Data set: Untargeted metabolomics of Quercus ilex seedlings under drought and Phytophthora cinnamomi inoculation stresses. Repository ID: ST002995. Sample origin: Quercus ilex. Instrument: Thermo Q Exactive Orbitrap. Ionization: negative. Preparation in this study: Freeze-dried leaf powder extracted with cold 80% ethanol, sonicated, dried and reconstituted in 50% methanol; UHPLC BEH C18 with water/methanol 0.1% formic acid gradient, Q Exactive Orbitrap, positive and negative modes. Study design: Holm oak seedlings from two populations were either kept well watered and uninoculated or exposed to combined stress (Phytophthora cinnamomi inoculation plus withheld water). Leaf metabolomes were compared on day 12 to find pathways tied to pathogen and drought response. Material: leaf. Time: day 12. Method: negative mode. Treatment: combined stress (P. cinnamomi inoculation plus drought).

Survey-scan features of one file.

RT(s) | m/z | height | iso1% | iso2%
1 | 196.895 | 2.4e6 | - | -
2 | 241.892 | 6.9e6 | - | -
2 | 100.934 | 2.9e6 | - | -
2 | 144.923 | 1.4e6 | - | -
2 | 112.980 | 9.5e5 | - | -
2 | 98.974 | 7.3e5 | - | -
4 | 117.929 | 2.0e6 | - | -
4 | 309.879 | 1.4e6 | - | -
5 | 235.926 | 8.4e6 | - | -
5 | 91.004 | 6.5e6 | - | -
5 | 207.931 | 6.3e6 | - | -
6 | 78.959 | 6.4e6 | - | -
6 | 75.009 | 7.4e5 | - | -
7 | 117.929 | 1.9e6 | - | -
8 | 113.989 | 6.8e6 | - | -
9 | 91.004 | 7.5e6 | - | -
10 | 78.959 | 6.5e6 | - | -
10 | 89.024 | 1.2e6 | - | -
12 | 198.936 | 3.5e6 | - | -
13 | 75.009 | 7.8e5 | - | -
14 | 232.944 | 1.2e6 | - | -
14 | 154.928 | 1.1e6 | - | -
15 | 78.959 | 6.4e6 | - | -
15 | 89.024 | 1.2e6 | 6 | -
15 | 98.974 | 7.5e5 | - | -
16 | 91.004 | 7.7e6 | - | -
16 | 112.982 | 2.7e6 | - | -
16 | 117.929 | 1.9e6 | - | -
16 | 114.934 | 8.2e5 | - | -
17 | 98.974 | 7.4e5 | - | -
17 | 78.959 | 6.2e6 | - | -
18 | 75.009 | 7.5e5 | - | -
18 | 89.024 | 1.2e6 | - | -
20 | 144.923 | 1.2e6 | - | -
21 | 112.991 | 9.0e5 | - | -
21 | 198.895 | 7.3e5 | - | -
22 | 190.928 | 1.1e6 | - | -
22 | 231.932 | 1.5e6 | - | -
22 | 237.898 | 9.2e5 | - | -
22 | 212.939 | 2.3e6 | - | -
22 | 184.944 | 1.8e6 | - | -
23 | 100.934 | 3.1e6 | - | -
23 | 262.921 | 2.8e6 | - | -
23 | 256.955 | 1.5e6 | - | -
23 | 232.932 | 1.2e6 | - | -
23 | 164.944 | 4.3e6 | 15 | -
23 | 148.950 | 2.3e6 | - | -
23 | 192.939 | 2.0e6 | - | -
23 | 275.906 | 2.0e6 | - | -
23 | 226.928 | 1.5e6 | - | -
23 | 91.004 | 6.6e6 | - | -
23 | 278.925 | 6.0e6 | 24 | -
23 | 392.905 | 2.4e6 | 36 | 34
23 | 292.958 | 1.9e6 | 15 | -
23 | 264.963 | 1.5e6 | 13 | -
23 | 322.941 | 1.4e6 | 33 | 27
23 | 294.902 | 1.1e6 | 27 | -
23 | 324.930 | 1.0e6 | 28 | -
23 | 389.886 | 8.7e5 | 31 | 28
23 | 506.885 | 7.8e5 | - | -
23 | 114.988 | 6.0e6 | - | -
23 | 262.930 | 2.5e6 | 26 | 62
23 | 332.938 | 1.3e6 | 31 | -
23 | 360.932 | 9.1e5 | - | -
23 | 378.943 | 8.3e5 | 26 | 47
24 | 70.999 | 7.8e5 | - | -
24 | 473.926 | 3.3e6 | - | -
24 | 390.934 | 2.3e6 | 17 | -
24 | 532.875 | 2.1e6 | 33 | 33
24 | 614.900 | 1.3e6 | - | -
24 | 488.903 | 1.2e6 | 40 | 41
24 | 630.877 | 9.4e5 | - | -
24 | 426.919 | 7.7e5 | - | -
24 | 303.912 | 8.5e6 | 26 | 14
24 | 516.897 | 7.7e6 | 45 | 45
24 | 502.918 | 6.4e6 | 46 | 22
24 | 114.988 | 6.1e6 | 15 | 15
24 | 501.921 | 6.1e6 | - | -
24 | 472.925 | 5.3e6 | - | -
24 | 474.923 | 3.0e6 | 49 | -
24 | 418.894 | 2.7e6 | - | -
24 | 417.892 | 2.3e6 | - | -
24 | 588.904 | 1.9e6 | 51 | 36
24 | 586.905 | 1.9e6 | - | -
24 | 358.944 | 1.8e6 | - | -
24 | 602.883 | 1.5e6 | 62 | 62
24 | 587.906 | 1.5e6 | - | -
24 | 616.899 | 1.2e6 | 53 | 32
24 | 615.901 | 1.2e6 | - | -
24 | 145.942 | 1.1e6 | - | -
24 | 730.881 | 9.4e5 | 57 | 48
24 | 406.910 | 7.9e5 | - | -
24 | 746.857 | 7.9e5 | 54 | 36
24 | 729.881 | 7.8e5 | 60 | -
24 | 360.942 | 7.6e5 | 24 | -
24 | 745.858 | 7.6e5 | - | -
24 | 419.890 | 7.5e5 | - | -
24 | 359.945 | 7.3e5 | - | -
25 | 276.954 | 4.6e6 | - | -
25 | 189.932 | 2.4e6 | - | -
25 | 131.984 | 2.3e6 | 12 | -
25 | 102.989 | 2.0e6 | 13 | 17
25 | 312.903 | 1.4e6 | - | -
25 | 146.961 | 1.2e6 | - | -
25 | 314.900 | 9.9e5 | 28 | 58
25 | 334.935 | 7.9e5 | - | -
25 | 454.927 | 2.2e6 | - | -
25 | 312.951 | 8.1e5 | 33 | -
25 | 424.908 | 6.7e6 | - | -
25 | 356.921 | 4.5e6 | - | -
25 | 408.934 | 3.9e6 | - | -
25 | 132.923 | 2.7e6 | - | -
25 | 470.903 | 2.6e6 | 36 | -
25 | 100.934 | 2.6e6 | - | -
25 | 115.921 | 1.9e6 | - | -
25 | 134.988 | 1.8e6 | - | -
25 | 358.918 | 1.4e6 | - | -
25 | 136.984 | 1.2e6 | - | -
25 | 144.923 | 8.2e5 | - | -
26 | 228.964 | 4.2e6 | - | -
26 | 227.966 | 4.0e6 | 16 | -
26 | 362.941 | 3.6e6 | 16 | -
26 | 210.992 | 1.8e6 | - | -
26 | 446.902 | 1.7e6 | - | -
26 | 592.832 | 1.6e6 | - | -
26 | 576.857 | 1.3e6 | - | -
26 | 258.917 | 1.3e6 | - | -
26 | 176.962 | 7.9e5 | - | -
26 | 198.936 | 7.7e5 | - | -
26 | 326.901 | 7.8e6 | 15 | 30
26 | 410.863 | 5.6e6 | - | -
26 | 462.876 | 2.9e6 | - | -
26 | 478.850 | 2.9e6 | - | -
26 | 546.838 | 1.8e6 | - | -
26 | 412.860 | 1.8e6 | - | -
26 | 530.863 | 1.4e6 | - | -
26 | 494.825 | 1.3e6 | - | -
26 | 480.848 | 9.1e5 | - | -
26 | 154.974 | 8.9e5 | - | -
26 | 464.873 | 7.7e5 | - | -
26 | 204.957 | 7.4e5 | - | -
26 | 432.857 | 8.1e6 | 7 | 19
26 | 448.831 | 6.6e6 | - | -
26 | 332.922 | 6.2e6 | 7 | 7
26 | 380.844 | 5.8e6 | - | -
26 | 516.818 | 5.2e6 | - | -
26 | 212.921 | 5.0e6 | - | -
26 | 416.883 | 4.8e6 | - | -
26 | 500.845 | 4.3e6 | - | -
26 | 532.792 | 3.8e6 | - | -
26 | 600.780 | 3.0e6 | - | -
26 | 584.806 | 3.0e6 | - | -
26 | 464.805 | 2.3e6 | - | -
26 | 450.829 | 2.0e6 | - | -
26 | 97.012 | 2.0e6 | - | -
26 | 484.871 | 1.9e6 | - | -
26 | 668.767 | 1.8e6 | - | -
26 | 400.909 | 1.8e6 | - | -
26 | 568.832 | 1.8e6 | - | -
26 | 616.754 | 1.7e6 | - | -
26 | 316.948 | 1.6e6 | - | -
26 | 382.841 | 1.6e6 | - | -
26 | 518.816 | 1.5e6 | - | -
26 | 684.741 | 1.5e6 | - | -
26 | 652.793 | 1.4e6 | - | -
26 | 534.790 | 1.3e6 | - | -
26 | 752.729 | 1.2e6 | - | -
26 | 736.755 | 1.1e6 | - | -
26 | 602.778 | 1.1e6 | - | -
26 | 548.766 | 9.9e5 | - | -
26 | 768.703 | 9.7e5 | - | -
26 | 502.843 | 9.1e5 | - | -
26 | 586.804 | 8.7e5 | - | -
26 | 466.803 | 7.5e5 | - | -
27 | 248.960 | 7.3e6 | 5 | -
27 | 325.053 | 3.7e6 | - | -
27 | 341.027 | 2.8e6 | - | -
27 | 409.015 | 2.4e6 | - | -
27 | 222.050 | 1.9e6 | - | -
27 | 309.079 | 1.8e6 | - | -
27 | 393.041 | 1.5e6 | - | -
27 | 424.989 | 1.3e6 | - | -
27 | 238.023 | 9.4e5 | - | -
27 | 172.023 | 4.1e6 | - | -
27 | 164.957 | 7.1e6 | - | -
27 | 285.082 | 6.7e6 | - | -
27 | 180.931 | 4.8e6 | - | -
27 | 266.979 | 4.4e6 | - | -
27 | 248.918 | 1.4e6 | - | -
27 | 335.157 | 1.0e6 | - | -
27 | 232.944 | 8.4e5 | - | -
27 | 310.902 | 7.7e5 | - | -
28 | 78.959 | 5.4e6 | - | -
28 | 116.928 | 5.1e6 | - | -
28 | 251.005 | 4.7e6 | - | -
28 | 127.051 | 3.9e6 | - | -
28 | 189.005 | 3.2e6 | - | -
28 | 250.995 | 2.5e6 | - | -
28 | 266.969 | 2.4e6 | - | -
28 | 89.024 | 2.4e6 | - | -
28 | 102.957 | 1.2e6 | - | -
28 | 271.081 | 1.2e6 | - | -
28 | 148.061 | 1.0e6 | - | -
28 | 216.928 | 5.1e6 | - | -
28 | 101.024 | 4.9e6 | - | -
28 | 118.051 | 4.7e6 | - | -
28 | 232.902 | 4.5e6 | - | -
28 | 154.928 | 4.0e6 | - | -
28 | 216.919 | 3.5e6 | - | -
28 | 88.040 | 3.2e6 | - | -
28 | 298.046 | 3.0e6 | - | -
28 | 232.893 | 2.8e6 | - | -
28 | 170.993 | 2.5e6 | - | -
28 | 88.988 | 2.1e6 | - | -
28 | 230.007 | 2.1e6 | - | -
28 | 142.975 | 2.1e6 | - | -
28 | 412.966 | 2.0e6 | - | -
28 | 312.093 | 1.8e6 | - | -
28 | 132.946 | 1.7e6 | - | -
28 | 265.011 | 1.3e6 | - | -
28 | 232.988 | 1.2e6 | - | -
28 | 220.082 | 1.1e6 | - | -
28 | 117.929 | 9.3e5 | - | -
28 | 210.962 | 8.8e5 | - | -
28 | 124.007 | 8.0e5 | - | -
28 | 259.022 | 6.5e6 | - | -
28 | 87.008 | 6.1e6 | - | -
28 | 243.027 | 6.0e6 | - | -
28 | 176.936 | 5.8e6 | - | -
28 | 244.023 | 5.8e6 | - | -
28 | 305.064 | 4.9e6 | - | -
28 | 189.052 | 2.9e6 | - | -
28 | 396.992 | 2.2e6 | - | -
28 | 167.997 | 2.2e6 | - | -
28 | 269.088 | 1.9e6 | - | -
28 | 180.922 | 1.9e6 | - | -
28 | 252.924 | 1.8e6 | - | -
28 | 283.067 | 1.8e6 | - | -
28 | 162.041 | 1.8e6 | - | -
28 | 174.947 | 1.8e6 | - | -
28 | 279.083 | 1.2e6 | - | -
28 | 252.072 | 8.9e5 | - | -
29 | 253.056 | 8.1e6 | 8 | -
29 | 285.019 | 7.9e6 | - | -
29 | 382.104 | 7.2e6 | - | -
29 | 102.056 | 7.1e6 | - | -
29 | 294.083 | 6.3e6 | - | -
29 | 326.109 | 6.1e6 | - | -
29 | 336.098 | 5.6e6 | - | -
29 | 351.110 | 5.2e6 | - | -
29 | 219.045 | 4.9e6 | - | -
29 | 367.065 | 4.6e6 | - | -
29 | 391.077 | 4.3e6 | - | -
29 | 279.048 | 4.2e6 | - | -
29 | 413.110 | 4.2e6 | - | -
29 | 399.095 | 3.7e6 | - | -
29 | 298.114 | 2.8e6 | - | -
29 | 233.078 | 2.7e6 | - | -
29 | 262.986 | 2.6e6 | - | -
29 | 266.088 | 2.5e6 | - | -
29 | 217.019 | 2.4e6 | - | -
29 | 443.121 | 2.4e6 | - | -
29 | 368.088 | 2.2e6 | - | -
29 | 300.049 | 1.8e6 | - | -
29 | 247.059 | 1.5e6 | - | -
29 | 355.105 | 1.5e6 | - | -
29 | 380.088 | 1.5e6 | - | -
29 | 316.044 | 1.3e6 | - | -
29 | 261.029 | 1.3e6 | - | -
29 | 181.072 | 7.6e6 | - | -
29 | 338.078 | 5.9e6 | - | -
29 | 359.119 | 3.5e6 | - | -
29 | 235.046 | 3.5e6 | - | -
29 | 243.018 | 3.4e6 | - | -
29 | 258.982 | 3.4e6 | - | -
29 | 97.959 | 2.7e6 | - | -
29 | 260.980 | 2.7e6 | - | -
29 | 155.002 | 2.3e6 | - | -
29 | 197.022 | 2.2e6 | - | -
29 | 263.088 | 1.9e6 | - | -
29 | 541.139 | 1.5e6 | - | -
29 | 203.067 | 1.5e6 | - | -
29 | 356.120 | 1.4e6 | - | -
29 | 78.919 | 1.3e6 | - | -
29 | 159.005 | 1.2e6 | - | -
29 | 412.114 | 1.2e6 | - | -
29 | 233.043 | 1.0e6 | - | -
29 | 236.077 | 7.9e5 | - | -
29 | 307.034 | 7.8e6 | - | -
29 | 263.017 | 7.6e6 | - | -
29 | 85.029 | 7.4e6 | - | -
29 | 366.109 | 7.3e6 | - | -
29 | 307.115 | 7.2e6 | - | -
29 | 363.087 | 7.2e6 | - | -
29 | 226.057 | 5.9e6 | - | -
29 | 283.049 | 5.7e6 | - | -
29 | 278.981 | 5.1e6 | - | -
29 | 75.009 | 4.9e6 | - | -
29 | 337.044 | 4.7e6 | - | -
29 | 325.114 | 4.7e6 | - | -
29 | 381.084 | 4.6e6 | - | -
29 | 103.004 | 4.3e6 | - | -
29 | 176.056 | 4.2e6 | - | -
29 | 375.114 | 3.9e6 | - | -
29 | 397.116 | 3.4e6 | - | -
29 | 272.063 | 2.9e6 | - | -
29 | 98.964 | 2.9e6 | - | -
29 | 472.167 | 2.8e6 | - | -
29 | 293.019 | 2.7e6 | - | -
29 | 73.029 | 2.3e6 | - | -
29 | 427.126 | 2.2e6 | - | -
29 | 259.013 | 2.0e6 | - | -
29 | 255.072 | 1.9e6 | - | -
29 | 457.167 | 1.7e6 | - | -
29 | 196.895 | 1.7e6 | - | -
29 | 393.082 | 1.7e6 | - | -
29 | 79.957 | 1.5e6 | - | -
29 | 405.125 | 1.4e6 | - | -
29 | 241.012 | 1.2e6 | - | -
29 | 455.122 | 1.0e6 | - | -
29 | 80.965 | 9.1e5 | - | -
29 | 377.085 | 8.4e6 | 10 | 31
29 | 151.061 | 6.4e6 | - | -
29 | 335.039 | 6.1e6 | - | -
29 | 321.013 | 4.8e6 | - | -
29 | 471.135 | 4.5e6 | - | -
29 | 197.066 | 4.4e6 | - | -
29 | 99.009 | 4.2e6 | - | -
29 | 403.109 | 4.1e6 | - | -
29 | 138.971 | 3.6e6 | - | -
29 | 125.024 | 3.6e6 | - | -
29 | 263.008 | 3.0e6 | - | -
29 | 491.162 | 2.8e6 | - | -
29 | 563.182 | 2.6e6 | - | -
29 | 95.014 | 2.2e6 | - | -
29 | 475.131 | 2.2e6 | - | -
29 | 517.141 | 2.2e6 | - | -
29 | 251.041 | 2.1e6 | - | -
29 | 213.017 | 2.0e6 | - | -
29 | 322.083 | 2.0e6 | - | -
29 | 447.135 | 2.0e6 | - | -
29 | 281.051 | 1.8e6 | - | -
29 | 83.014 | 1.6e6 | - | -
29 | 227.023 | 1.6e6 | - | -
29 | 309.048 | 1.3e6 | - | -
29 | 441.071 | 1.0e6 | - | -
30 | 365.050 | 6.3e6 | - | -
30 | 94.981 | 4.7e6 | - | -
30 | 395.100 | 4.0e6 | - | -
30 | 360.034 | 2.9e6 | - | -
30 | 404.104 | 2.9e6 | - | -
30 | 409.078 | 2.4e6 | - | -
30 | 579.177 | 1.8e6 | - | -
30 | 265.056 | 1.4e6 | - | -
30 | 210.008 | 9.5e5 | - | -
30 | 409.116 | 7.1e6 | - | -
30 | 369.104 | 6.3e6 | - | -
30 | 291.037 | 4.3e6 | - | -
30 | 454.121 | 3.4e6 | - | -
30 | 505.178 | 2.7e6 | - | -
30 | 297.082 | 2.4e6 | - | -
30 | 399.114 | 2.2e6 | - | -
30 | 275.017 | 1.6e6 | - | -
30 | 263.041 | 1.6e6 | - | -
30 | 413.130 | 1.3e6 | - | -
30 | 347.078 | 1.3e6 | - | -
30 | 127.040 | 1.2e6 | - | -
30 | 189.781 | 9.5e5 | - | -
30 | 97.778 | 8.3e5 | - | -
30 | 163.025 | 7.0e6 | - | -
30 | 355.124 | 6.8e6 | - | -
30 | 397.098 | 6.8e6 | 21 | -
30 | 305.068 | 5.9e6 | - | -
30 | 110.976 | 4.8e6 | - | -
30 | 95.782 | 3.9e6 | - | -
30 | 211.082 | 3.8e6 | - | -
30 | 174.041 | 3.0e6 | - | -
30 | 339.093 | 2.7e6 | - | -
30 | 151.007 | 2.3e6 | - | -
30 | 405.084 | 2.3e6 | - | -
30 | 189.040 | 1.8e6 | - | -
30 | 489.183 | 1.8e6 | - | -
30 | 335.115 | 1.7e6 | - | -
30 | 415.109 | 1.6e6 | - | -
30 | 82.954 | 1.4e6 | - | -
30 | 304.072 | 1.4e6 | - | -
30 | 504.166 | 1.1e6 | - | -
30 | 249.061 | 9.5e5 | - | -
30 | 166.018 | 9.4e5 | - | -
30 | 247.046 | 8.0e5 | - | -
30 | 93.034 | 7.9e5 | - | -
31 | 341.109 | 8.5e6 | 15 | -
31 | 165.077 | 6.9e6 | - | -
31 | 337.077 | 5.2e6 | - | -
31 | 545.172 | 4.1e6 | 33 | -
31 | 513.145 | 3.7e6 | - | -
31 | 232.046 | 3.3e6 | - | -
31 | 127.004 | 2.8e6 | - | -
31 | 189.004 | 2.7e6 | - | -
31 | 246.007 | 2.7e6 | - | -
